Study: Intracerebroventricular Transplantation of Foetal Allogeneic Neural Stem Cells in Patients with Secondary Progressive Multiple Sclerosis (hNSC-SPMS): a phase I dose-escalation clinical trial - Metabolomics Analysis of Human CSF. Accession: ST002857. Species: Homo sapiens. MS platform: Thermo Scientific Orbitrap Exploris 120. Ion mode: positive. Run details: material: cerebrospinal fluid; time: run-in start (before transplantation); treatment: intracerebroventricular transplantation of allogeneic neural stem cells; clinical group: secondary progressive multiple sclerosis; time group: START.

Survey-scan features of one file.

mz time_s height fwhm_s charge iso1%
119.0294 256 7.5e4 2 - -
109.5155 257 3.9e4 6 - -
101.0117 257 5.5e4 7 - -
102.5530 258 4.3e4 2 - -
200.9912 258 4.2e4 8 - -
114.0172 259 6.6e4 3 - -
89.0109 259 4.5e4 5 - -
119.0294 259 6.9e4 3 - -
112.5197 260 9.0e4 1 - -
172.9963 260 4.2e4 14 - -
112.5196 261 8.6e4 2 - -
114.0171 262 4.3e4 6 - -
85.0285 263 4.6e4 2 - -
83.0388 264 4.0e4 25 - -
112.5198 264 7.8e4 3 - -
191.0012 265 4.1e4 10 - -
113.0295 266 4.1e4 4 - -
91.0087 266 4.1e4 3 - -
112.5198 267 7.6e4 11 - -
98.0162 267 4.7e4 7 - -
119.0294 267 6.3e4 3 - -
227.2006 268 4.3e4 6 - -
98.0162 271 4.2e4 6 - -
120.5257 272 4.3e4 36 - -
119.0295 272 6.5e4 13 - -
102.5094 273 4.2e4 3 - -
140.0707 276 3.9e4 8 - -
98.0159 278 4.6e4 3 - -
249.9573 278 4.3e4 9 - -
155.9934 278 4.1e4 5 - -
71.0291 279 4.3e4 8 - -
102.5091 280 5.2e4 3 - -
225.2213 280 4.1e4 32 - -
155.9928 282 4.0e4 1 - -
105.0164 282 4.1e4 10 - -
101.0118 283 5.9e4 9 - -
98.0162 283 4.6e4 10 - -
112.5197 283 4.6e4 4 - -
90.5071 283 3.6e5 10 - -
112.5197 285 4.8e4 6 - -
86.0065 287 4.5e4 30 - -
69.0698 289 4.0e4 8 - -
119.0295 290 5.7e4 13 - -
101.0118 292 6.0e4 10 - -
234.1320 297 4.5e4 4 - -
